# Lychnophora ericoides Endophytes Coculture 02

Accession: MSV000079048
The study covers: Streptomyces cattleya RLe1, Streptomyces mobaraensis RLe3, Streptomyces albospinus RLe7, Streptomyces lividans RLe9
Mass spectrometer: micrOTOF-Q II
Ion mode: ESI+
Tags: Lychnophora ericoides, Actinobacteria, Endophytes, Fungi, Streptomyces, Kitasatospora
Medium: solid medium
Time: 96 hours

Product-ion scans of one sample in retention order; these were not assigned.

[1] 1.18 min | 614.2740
614.267;100
414.155;11
496.159;8
612.269;6
315.061;4
299.076;4
253.066;3
397.127;3
596.258;3
597.244;3
415.148;3
468.163;3
497.166;2
237.037;2
454.148;2
200.044;2
227.051;2
297.061;2
257.062;2
281.060;2
298.068;2
254.071;2
217.066;2
314.064;2
210.046;2
239.049;2
270.064;2
332.065;2

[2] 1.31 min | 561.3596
561.362;100
201.130;72
243.139;59
319.236;34
144.112;12
443.250;12
401.239;7
244.142;7
165.112;6
202.136;5
320.241;5
154.097;4
361.245;4
283.134;4
444.250;3
183.122;3
402.244;2
184.107;2
168.112;2
138.102;1

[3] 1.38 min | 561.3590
561.362;100
243.140;51
201.131;50
319.236;29
443.250;10
401.242;8
144.112;8
244.144;7
165.111;4
320.240;4
202.135;4
361.244;3
183.121;3
444.250;3
283.135;2
154.095;2
402.243;2
184.109;2

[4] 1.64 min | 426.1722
344.129;100
285.094;78
198.066;42
327.104;32
215.090;32
346.140;27
345.133;21
172.015;16
367.133;13
286.097;12
189.040;9
329.112;7
328.113;6
181.103;6
170.071;5
199.071;5
200.076;5
287.102;4
231.049;4
216.094;4
217.101;4
297.130;3
326.122;3
222.120;3
263.142;2
368.138;2
347.144;2
207.082;2

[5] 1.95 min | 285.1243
285.124;100
234.955;14
244.938;5

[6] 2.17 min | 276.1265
234.955;100
198.934;45
216.945;36
252.962;23
235.955;16
180.927;14
236.957;9
151.093;7
254.958;5

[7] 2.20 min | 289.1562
190.093;100
208.102;55
147.076;31
162.099;22
207.121;17
191.096;13
209.106;6
189.106;3
146.073;3
148.075;2

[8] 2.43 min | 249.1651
167.126;100
149.117;13
168.132;11
152.104;6
249.166;6
150.105;5

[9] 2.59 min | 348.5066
291.134;100
301.079;33
283.067;31
247.042;22
265.055;21
232.136;12
213.042;12
273.118;12
319.084;11
234.120;10
264.093;9
249.166;8

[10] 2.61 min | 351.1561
351.153;100
291.134;73
213.042;21
247.147;11
292.136;9
251.082;8
299.131;5
234.106;5
264.089;4
273.114;3
293.141;3
309.141;3
214.049;3
281.125;2
231.122;2
282.116;2

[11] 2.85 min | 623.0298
623.029;100
540.004;86
393.970;35
477.989;33
475.992;32
558.011;32
455.988;25
331.954;22
317.148;20
413.976;17
267.944;14
289.944;13
287.950;12
415.973;12
391.973;12
373.965;12
349.960;11
351.964;11
245.941;11
291.942;10
541.009;9
290.932;9
311.949;9
274.936;9
329.962;8
246.927;7
269.944;7
352.947;7

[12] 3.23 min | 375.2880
270.247;100
252.236;44
225.225;17
271.252;16
375.289;15
354.885;15
357.278;14
288.260;13
318.858;7
234.227;7
372.898;6
253.237;6
336.877;5
339.266;5
358.278;5
355.892;4

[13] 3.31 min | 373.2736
268.230;100
373.269;61
250.221;53
241.221;32
239.205;31
355.259;31
253.219;27
221.193;23
286.238;22
269.231;18
309.255;11
251.224;10
149.142;8
356.261;7
354.880;6
235.212;6
205.200;6
242.223;5
223.212;5
163.159;5
252.233;5
318.867;4
287.242;4
254.222;4
336.877;3
240.211;3
270.243;3
282.254;3

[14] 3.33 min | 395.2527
395.252;100
275.200;29
347.233;7
276.204;6
262.199;4
354.886;3
348.227;3
318.869;2
354.097;2
288.076;2
306.208;2
205.152;2
377.912;2
329.886;2
220.016;1
219.146;1
252.056;1
372.893;1

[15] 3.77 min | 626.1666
623.030;100
622.024;84
348.110;83
626.168;71
277.077;53
376.107;23
624.027;22
350.107;19
349.111;15
540.005;15
541.001;11
393.970;11
394.112;10
279.074;10
475.990;10
222.038;9
289.941;9
331.959;8
212.921;7
413.974;7
290.933;7
378.105;7
249.084;7
351.966;6
245.938;6
558.009;6
584.144;6
293.071;6

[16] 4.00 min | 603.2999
572.839;100
573.340;59
575.844;26
573.841;21
576.346;11
550.828;8
574.342;6
551.328;5
563.834;5
574.839;3
564.336;3
576.847;3
301.178;2
558.841;2

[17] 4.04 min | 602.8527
572.841;100
573.344;68
575.847;26
573.845;23
576.349;11
550.825;7
574.836;4
551.327;4
574.345;4
563.834;4
541.823;3
564.341;2

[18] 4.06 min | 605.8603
572.842;100
573.344;91
575.848;60
576.349;41
573.844;31
576.843;13
574.343;12
550.831;9
563.833;7
551.327;6
574.839;5
393.239;4
499.824;4
336.701;4
603.295;3
551.832;3
549.833;3
564.338;3
577.360;3
575.334;2
452.270;2
499.313;2
301.179;2

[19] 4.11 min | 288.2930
288.296;100
270.286;10
271.287;3
244.271;2
226.258;1
244.950;1

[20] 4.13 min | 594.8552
594.859;100
572.843;13
586.840;9
573.344;9
586.345;8
551.341;7
551.843;3
587.357;3
564.333;3
558.837;3
577.325;3
308.194;3
332.199;3

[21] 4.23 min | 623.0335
623.031;100
540.005;85
477.990;40
558.014;34
331.954;32
393.971;29
475.990;25
455.987;25
413.978;20
415.971;16
274.934;16
351.960;14
245.940;14
457.984;14
289.947;13
287.949;12
269.941;12
267.942;11
290.929;11
311.954;10
373.967;10
248.921;10
291.938;10
309.947;9
583.216;9
329.960;9
395.964;8
316.994;8

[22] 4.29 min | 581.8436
572.836;100
573.341;58
581.837;41
573.833;27
563.839;15
550.821;15
301.176;13
551.323;10
574.339;10
345.714;9
499.306;9
580.342;9
551.831;8
564.326;8
452.757;8
576.333;7
575.849;7
542.331;7
559.824;6
428.846;6
575.317;6
564.834;6
574.820;5
549.816;5
360.696;5
374.197;5
550.331;5

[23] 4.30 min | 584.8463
572.832;100
573.338;99
584.843;45
573.837;36
582.345;26
581.834;22
575.835;16
564.325;13
574.338;12
563.829;11
582.843;9
550.825;9
576.344;9
558.843;8
289.176;8
329.679;8
393.234;8
551.331;7
396.754;7
336.694;7
401.733;6
550.325;6
446.865;6
527.813;6
301.174;6
374.728;5
428.846;5

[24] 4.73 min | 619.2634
348.112;100
540.005;71
463.136;63
277.077;58
376.103;43
619.263;37
350.111;36
477.989;32
465.134;28
475.993;26
393.972;26
435.140;26
349.116;23
331.954;22
464.138;22
455.990;18
289.951;18
558.012;16
616.385;16
279.074;15
413.977;13
377.111;12
378.105;12
222.036;11
615.874;11
351.959;10
278.082;10
311.955;9

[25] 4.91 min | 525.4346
369.311;100
351.302;89
370.314;30
333.289;26
352.306;23
507.424;16
334.297;7
309.290;7
305.295;6
508.423;5
236.238;4
194.170;4
353.308;4
237.226;3
371.317;3
254.246;3

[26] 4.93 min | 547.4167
547.414;100
391.291;11
409.302;10
392.288;5
293.197;2
320.259;2
410.305;2
179.114;1
155.082;1
375.256;1

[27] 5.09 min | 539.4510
383.328;100
365.317;87
384.329;27
366.320;23
347.307;18
521.440;11
348.309;6
323.306;5
522.440;5
319.315;4
194.172;4
367.320;3
250.258;3
385.333;3
539.447;2

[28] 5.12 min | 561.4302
561.434;100
405.310;11
423.321;10
424.322;3
406.313;3
335.213;3
293.203;2
334.274;2
417.318;1
389.272;1

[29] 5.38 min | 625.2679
622.029;100
623.031;23
540.008;14
625.266;12
393.972;5
331.957;5
477.993;5
558.018;5
475.996;4
413.974;4
351.964;4
289.952;3
455.992;3
445.203;3
463.216;2
541.009;2
269.940;2
228.984;2
274.938;2

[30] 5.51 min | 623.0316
623.031;100
540.005;80
477.994;35
393.973;32
558.018;32
475.994;24
413.979;22
351.960;21
331.959;20
329.959;18
455.990;17
415.975;13
333.954;12
287.949;12
289.956;12
269.942;11
349.970;11
245.939;11
309.953;10
290.927;10
288.935;10
311.948;9
541.010;9
267.945;9
395.964;8
353.947;7
373.970;6
246.927;6

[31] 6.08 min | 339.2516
317.202;100
299.194;59
281.180;37
318.206;27
223.052;23
339.252;17
300.198;14
282.184;13
335.213;7
319.207;6
285.175;5

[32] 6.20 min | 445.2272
317.203;100
299.193;65
281.182;30
318.207;27
335.213;12
300.196;11
355.222;9
401.216;7
282.188;7
319.207;5
445.226;5
336.212;4
356.220;4
402.227;4
373.225;4
303.187;3
443.331;3

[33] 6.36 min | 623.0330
623.035;100
540.006;67
477.993;36
393.974;30
558.021;29
475.995;23
331.955;19
455.989;19
289.947;16
329.960;14
413.979;14
415.974;14
269.945;12
351.966;12
290.933;10
287.953;10
247.939;10
245.945;10
267.947;9
541.007;9
395.976;8
457.986;8
373.970;7
333.955;7
352.951;7
349.971;7
371.971;7
292.928;6

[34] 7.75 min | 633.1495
633.149;100
631.443;4

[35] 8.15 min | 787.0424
787.045;100
785.535;19
784.258;5

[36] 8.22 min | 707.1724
707.167;100
707.467;5
706.135;3
706.817;3
706.489;3

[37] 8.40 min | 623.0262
623.034;100
340.359;79
540.007;67
311.296;63
475.989;41
558.019;33
351.958;32
393.978;31
477.987;30
455.988;28
413.977;22
287.951;21
341.362;21
415.971;17
383.325;14
444.770;14
331.955;13

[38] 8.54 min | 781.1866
781.187;100
779.519;6
779.206;3
777.262;3
778.863;2

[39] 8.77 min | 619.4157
619.418;100
540.003;70
617.419;58
313.184;47
393.972;40
478.000;36
558.015;31
340.360;25
311.951;24
553.388;24
455.995;23
415.968;22

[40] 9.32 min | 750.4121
709.382;100
711.381;58
710.385;50
712.383;14
693.350;10
695.347;5
694.352;5
653.319;3
387.209;2

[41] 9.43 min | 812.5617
150.136;100
151.139;11
788.852;5

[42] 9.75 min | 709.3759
495.266;100
551.326;49
439.204;45
663.451;45
607.392;45
496.268;35
383.142;24
608.394;24
440.202;20
664.458;19
552.331;18
384.145;7
497.268;6
665.453;6
609.396;6
707.154;6
707.464;5
327.079;5
553.338;5
706.798;4
707.814;3
441.216;3
307.115;3
363.176;3
537.394;2

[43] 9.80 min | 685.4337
685.440;100

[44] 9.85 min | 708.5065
495.267;100
607.391;73
663.459;73
551.329;66
439.203;39
552.333;37
664.463;37
608.397;34
496.267;26
383.142;18
440.204;11
665.465;9
497.279;7
705.478;7
327.074;6
692.472;6
553.336;6
609.388;6

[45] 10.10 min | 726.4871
685.438;100
686.434;42
726.496;19
687.446;16
226.958;5
722.738;4

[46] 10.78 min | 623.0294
623.037;100
540.008;63
393.969;42
477.988;32
558.017;29
475.992;29
455.988;26
413.975;21
331.956;21
287.949;16
289.950;16
351.962;14
415.980;12
457.984;11
541.013;10
269.944;10
290.933;9
267.946;9
309.955;9
333.949;9
311.955;8
274.927;8
340.357;8
329.961;8
373.965;7
245.943;7
288.940;7
371.971;7

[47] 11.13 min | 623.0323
623.033;100
540.010;81
393.973;37
558.018;32
477.992;30
331.958;27
351.964;26
475.995;26
455.988;25
413.976;23
289.951;19
415.973;18
287.950;15
269.942;14
290.934;12
288.941;11
245.945;11
391.977;10
274.938;10
329.962;9
267.943;9
309.958;9
541.016;8
349.966;8
477.000;8
333.956;7
395.964;7
229.928;7
